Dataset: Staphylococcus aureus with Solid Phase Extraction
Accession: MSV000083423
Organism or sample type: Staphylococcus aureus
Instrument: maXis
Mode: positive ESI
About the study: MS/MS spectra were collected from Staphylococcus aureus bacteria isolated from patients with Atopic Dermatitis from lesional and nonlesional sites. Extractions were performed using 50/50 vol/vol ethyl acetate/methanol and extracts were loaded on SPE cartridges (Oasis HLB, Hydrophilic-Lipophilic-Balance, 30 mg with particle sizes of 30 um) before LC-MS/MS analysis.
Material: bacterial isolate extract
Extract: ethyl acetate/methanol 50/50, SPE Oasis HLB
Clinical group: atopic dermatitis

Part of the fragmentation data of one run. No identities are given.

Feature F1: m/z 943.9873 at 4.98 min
**+++, above 30% of base peak** 250.869,291.081,291.207,659.001,675.134,774.915,857.017,925.862,940.506

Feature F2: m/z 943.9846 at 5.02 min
**+++, above 30% of base peak** 943.987
**++, 5-30%** 213.122,292.912,403.135,476.717,559.127,600.365
**+, below 5%** 281.037,401.060,443.202,780.049,817.393,889.943,897.044,917.960,942.033

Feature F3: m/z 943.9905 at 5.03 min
**+++, above 30% of base peak** 943.993
**++, 5-30%** 173.085,288.914,314.925,388.744,426.950,435.131,466.925,555.805,678.972,717.229,738.753,791.980,856.587,899.125,941.024,942.089,942.436

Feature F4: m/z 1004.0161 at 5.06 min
**+++, above 30% of base peak** 943.997,944.997
**++, 5-30%** 161.013,183.105,233.158,313.127,389.096,393.077,472.160,526.718,553.026,643.919,647.351,722.744,840.413,943.915

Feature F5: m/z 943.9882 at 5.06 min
**+++, above 30% of base peak** 944.000
**++, 5-30%** 329.177,362.881,447.184,459.215,625.104,726.919,809.307,848.981,926.509,935.918,940.175
**+, below 5%** 568.977,796.774,931.554

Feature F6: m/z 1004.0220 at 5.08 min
**+++, above 30% of base peak** 943.985,944.989
**++, 5-30%** 272.166,288.047,406.205,419.159,456.147,588.160,590.890,619.098,653.140,901.901,921.978,938.779,943.914,945.079,946.017,956.463

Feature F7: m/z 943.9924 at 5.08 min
**+++, above 30% of base peak** 943.996
**++, 5-30%** 418.870,464.984,662.674
**+, below 5%** 324.961,426.177,519.808,584.726,586.806,658.143,789.984,828.701,906.633

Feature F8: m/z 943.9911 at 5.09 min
**+++, above 30% of base peak** 943.987
**++, 5-30%** 187.094,293.821,349.001,374.242,420.996,461.283,656.869,840.889,870.844,941.052
**+, below 5%** 665.124,778.981,813.608

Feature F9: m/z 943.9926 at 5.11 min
**+++, above 30% of base peak** 943.998
**++, 5-30%** 216.872,233.160,521.794,597.203,602.943,622.032,635.390,636.327,659.771,724.620,870.434,900.997
**+, below 5%** 504.816,563.262,693.987,723.346,942.289

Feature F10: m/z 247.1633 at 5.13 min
**+++, above 30% of base peak** 124.088
**++, 5-30%** 227.839

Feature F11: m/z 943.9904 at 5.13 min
**+++, above 30% of base peak** 943.989
**++, 5-30%** 99.040,251.119,394.061,437.193,453.348,491.108,579.915,724.652,878.789,881.217,906.247
**+, below 5%** 414.717,826.540

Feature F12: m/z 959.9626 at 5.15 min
**+++, above 30% of base peak** 957.984,959.953
**++, 5-30%** 346.977,437.182,445.148,565.947,575.207,647.042,805.787,896.896,897.270,944.001
**+, below 5%** 677.942

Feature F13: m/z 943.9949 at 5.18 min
**+++, above 30% of base peak** 944.000
**++, 5-30%** 206.115,357.141,406.794,415.209,437.190,437.219,886.442
**+, below 5%** 660.742

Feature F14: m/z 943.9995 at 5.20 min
**+++, above 30% of base peak** 112.045,314.903,415.222,437.186,453.149,486.149,519.106,529.167,530.175,615.150,857.301,876.396
**++, 5-30%** 449.331

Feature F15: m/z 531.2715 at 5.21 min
**+++, above 30% of base peak** 119.084,263.126,531.275
**++, 5-30%** 117.066,133.065,135.078,235.117,236.147,243.096,267.019,279.126,308.121,379.201,394.072,397.189,398.156,398.217,436.239

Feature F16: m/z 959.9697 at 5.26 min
**+++, above 30% of base peak** 959.960
**++, 5-30%** 208.903,331.220,350.848,359.127,373.869,392.171,399.039,435.172,622.027,637.656,730.763,750.807,836.524,899.827,940.979,943.581,958.004

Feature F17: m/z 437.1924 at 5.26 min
**+++, above 30% of base peak** 437.191
**++, 5-30%** 179.144

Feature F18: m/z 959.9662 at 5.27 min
**+++, above 30% of base peak** 959.958
**++, 5-30%** 205.115,251.122,328.889,358.900,362.111,381.154,452.775,454.946,498.941,509.886,543.589,813.046,933.949,946.829,956.348,957.860,957.999

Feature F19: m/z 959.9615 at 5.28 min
**+++, above 30% of base peak** 959.965
**++, 5-30%** 156.073,238.860,256.847,265.148,272.941,277.041,342.911,414.195,463.506,674.978,701.004,803.923,837.949,922.010,937.108,957.989,958.019

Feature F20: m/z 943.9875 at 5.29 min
**+++, above 30% of base peak** 232.898,240.892,540.934,548.887,681.030,702.022,817.070,835.911

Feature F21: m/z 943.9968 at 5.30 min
**+++, above 30% of base peak** 944.005
**++, 5-30%** 183.003,257.890,274.814,383.167,426.938,435.170,730.811,847.038,853.005

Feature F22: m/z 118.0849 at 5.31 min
**+++, above 30% of base peak** 118.084
**++, 5-30%** 117.939

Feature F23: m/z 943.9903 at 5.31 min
**+++, above 30% of base peak** 943.993
**++, 5-30%** 112.047,453.946,488.045,532.131,575.006,663.012,663.709,805.086
**+, below 5%** 882.945

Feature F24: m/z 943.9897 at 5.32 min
**+++, above 30% of base peak** 943.997
**++, 5-30%** 390.992,439.197,449.818,543.169,669.216,729.097,749.336,837.390,854.084,907.466,907.949
**+, below 5%** 599.267,799.078,831.062,902.001,920.964,929.690

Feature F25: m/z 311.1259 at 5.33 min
**+++, above 30% of base peak** 311.125
**++, 5-30%** 142.936
**+, below 5%** 274.080,293.195

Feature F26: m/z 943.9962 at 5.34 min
**+++, above 30% of base peak** 944.001
**++, 5-30%** 250.136,488.005,494.254,577.711,741.285,761.694,855.890,885.450,886.245
**+, below 5%** 661.307,800.870,881.377

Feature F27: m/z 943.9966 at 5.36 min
**+++, above 30% of base peak** 943.991
**++, 5-30%** 311.116,584.673,620.221,640.007,695.034,881.947
**+, below 5%** 539.120,540.752,630.889,695.611

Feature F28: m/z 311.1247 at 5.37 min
**+++, above 30% of base peak** 311.126
**++, 5-30%** 142.940,231.143,277.199,283.908,285.108,286.894,295.198

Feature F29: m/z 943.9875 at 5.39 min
**+++, above 30% of base peak** 943.988
**++, 5-30%** 108.959,307.182,311.126,437.754,452.260,472.784,561.243,621.298,657.953,664.977,758.631,803.016
**+, below 5%** 432.115,821.978

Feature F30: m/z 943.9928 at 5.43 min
**+++, above 30% of base peak** 943.993
**++, 5-30%** 249.136,331.211,436.042,595.114,636.853,677.993,761.945,869.160,896.800,903.164,921.463
**+, below 5%** 291.835,663.791,700.676,940.196

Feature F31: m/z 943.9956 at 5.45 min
**+++, above 30% of base peak** 943.997
**++, 5-30%** 738.578,831.024,852.917,888.113,927.911

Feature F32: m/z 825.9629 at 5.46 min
**+++, above 30% of base peak** 825.955
**++, 5-30%** 243.902,261.906,263.889,264.884,266.879,272.925,357.912,431.186,435.804,469.935,579.910,581.931,620.820,659.016,714.927,722.545,789.988

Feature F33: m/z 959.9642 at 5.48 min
**+++, above 30% of base peak** 957.994,959.972
**++, 5-30%** 188.911,312.140,332.096,527.114,543.082,593.025,603.274,623.188,659.999,675.971,713.949,861.002,861.811,917.027,940.110

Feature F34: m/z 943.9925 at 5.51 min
**+++, above 30% of base peak** 943.994
**++, 5-30%** 205.109,253.002,254.011,273.023,622.243,772.907,777.233,903.050,941.556
**+, below 5%** 283.145,466.808

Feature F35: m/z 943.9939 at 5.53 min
**+++, above 30% of base peak** 943.986
**++, 5-30%** 325.048,351.012,434.897,451.959,551.006,712.516,801.028,827.991,884.456
**+, below 5%** 639.972

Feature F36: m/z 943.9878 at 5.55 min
**+++, above 30% of base peak** 943.998
**++, 5-30%** 205.108,212.888,288.995,374.944,442.146,492.308,531.046,553.296,592.921,623.367,655.140,885.024,897.028,926.974
**+, below 5%** 207.247,653.325,687.956

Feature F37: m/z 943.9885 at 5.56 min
**+++, above 30% of base peak** 943.986
**++, 5-30%** 140.070,323.163,339.229,349.101,459.099,659.208,769.024,797.058,859.499,909.884
**+, below 5%** 674.618,910.298

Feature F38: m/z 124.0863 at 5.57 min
**+++, above 30% of base peak** 124.088
**++, 5-30%** 124.036,124.069

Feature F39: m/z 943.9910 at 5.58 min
**+++, above 30% of base peak** 943.986
**++, 5-30%** 120.077,493.229,876.757,896.955,902.970

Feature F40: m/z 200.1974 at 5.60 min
**+++, above 30% of base peak** 200.200
**++, 5-30%** 175.970

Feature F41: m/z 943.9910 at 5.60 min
**+++, above 30% of base peak** 943.992
**++, 5-30%** 304.833,371.168,415.007,532.065,533.740,639.046,773.020,903.067
**+, below 5%** 604.972,925.020

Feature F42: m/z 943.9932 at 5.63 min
**+++, above 30% of base peak** 943.994
**++, 5-30%** 269.025,337.208,394.737,444.868,538.074,659.700,723.155,789.977,941.349
**+, below 5%** 649.376

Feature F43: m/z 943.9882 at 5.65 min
**+++, above 30% of base peak** 943.981
**++, 5-30%** 155.010,265.163,383.057,470.781,608.140,880.676,903.965,934.871
**+, below 5%** 176.887,865.051

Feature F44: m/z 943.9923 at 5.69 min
**+++, above 30% of base peak** 943.997
**++, 5-30%** 97.985,260.887,290.869,415.935,809.324,884.081,940.513
**+, below 5%** 251.202,289.107,332.133

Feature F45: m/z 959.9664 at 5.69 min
**+++, above 30% of base peak** 219.055,341.863,384.929,407.893,408.912,507.271,553.502,705.383,897.040,940.996,957.920,957.992
**++, 5-30%** 385.207,826.278,855.109,907.290

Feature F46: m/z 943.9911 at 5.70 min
**+++, above 30% of base peak** 943.981
**++, 5-30%** 347.050,443.164,693.013,916.167
**+, below 5%** 487.791,622.027,828.035

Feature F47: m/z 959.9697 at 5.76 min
**+++, above 30% of base peak** 959.960
**++, 5-30%** 253.106,267.133,405.173,462.149,480.858,570.998,682.978,692.993,765.091,773.899,789.968,942.094,958.038
**+, below 5%** 713.942,920.008

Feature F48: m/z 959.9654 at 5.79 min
**+++, above 30% of base peak** 957.977,959.972
**++, 5-30%** 215.120,231.078,262.905,266.100,339.216,362.090,424.477,482.240,489.872,598.029,684.946,707.706,756.764,791.031,802.539,865.191

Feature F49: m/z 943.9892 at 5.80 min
**+++, above 30% of base peak** 944.001
**++, 5-30%** 115.964,240.958,358.974,508.986,511.147,556.641,647.886,658.970,685.171,884.050,888.364,913.068

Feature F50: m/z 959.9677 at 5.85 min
**+++, above 30% of base peak** 959.964
**++, 5-30%** 164.919,364.882,383.034,411.823,456.753,468.868,553.732,567.994,714.947,826.017,880.086,919.097,922.967,954.046,957.992

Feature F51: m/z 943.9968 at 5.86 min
**+++, above 30% of base peak** 943.991
**++, 5-30%** 391.931,561.745,581.147,605.657,859.667,863.957
**+, below 5%** 260.989,467.044,616.699,879.221,942.364

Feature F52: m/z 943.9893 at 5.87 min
**+++, above 30% of base peak** 943.993
**++, 5-30%** 230.059,256.806,279.032,332.057,375.050,562.324,601.235,691.373,709.321,730.403,741.000,899.113
**+, below 5%** 447.226,896.005

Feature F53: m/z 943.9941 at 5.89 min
**+++, above 30% of base peak** 943.992
**++, 5-30%** 274.958,280.983,298.950,400.963,438.856,453.250,510.560,632.098,671.072,677.979,683.011,703.072
**+, below 5%** 407.069,568.052

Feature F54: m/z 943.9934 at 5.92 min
**+++, above 30% of base peak** 943.998
**++, 5-30%** 201.121,372.181,446.992,470.354,900.884,905.036,931.314
**+, below 5%** 562.474

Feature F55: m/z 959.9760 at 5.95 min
**+++, above 30% of base peak** 269.102,271.961,329.127,346.947,406.270,409.938,415.235,568.897,569.971,615.942,643.328,784.993,944.987,946.963,958.001
**++, 5-30%** 296.026,733.647,859.422

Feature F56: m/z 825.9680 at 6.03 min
**+++, above 30% of base peak** 825.961
**++, 5-30%** 236.300,329.884,345.233,359.087,387.172,417.130,429.898,490.930,581.924,599.934,653.045,676.008,782.928,784.122
**+, below 5%** 297.248,471.914,570.007

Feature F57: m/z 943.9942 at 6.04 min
**+++, above 30% of base peak** 373.161,382.204,670.625,929.373
**++, 5-30%** 807.028

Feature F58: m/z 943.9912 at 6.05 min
**+++, above 30% of base peak** 943.987
**++, 5-30%** 519.051,618.428,677.957
**+, below 5%** 887.628

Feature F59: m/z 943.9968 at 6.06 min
**+++, above 30% of base peak** 943.993
**++, 5-30%** 107.964,284.161,341.169,608.966,669.142,705.139
**+, below 5%** 776.972

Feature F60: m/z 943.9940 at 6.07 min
**+++, above 30% of base peak** 943.997
**++, 5-30%** 269.006,548.710,659.971,919.305,940.945
**+, below 5%** 659.695
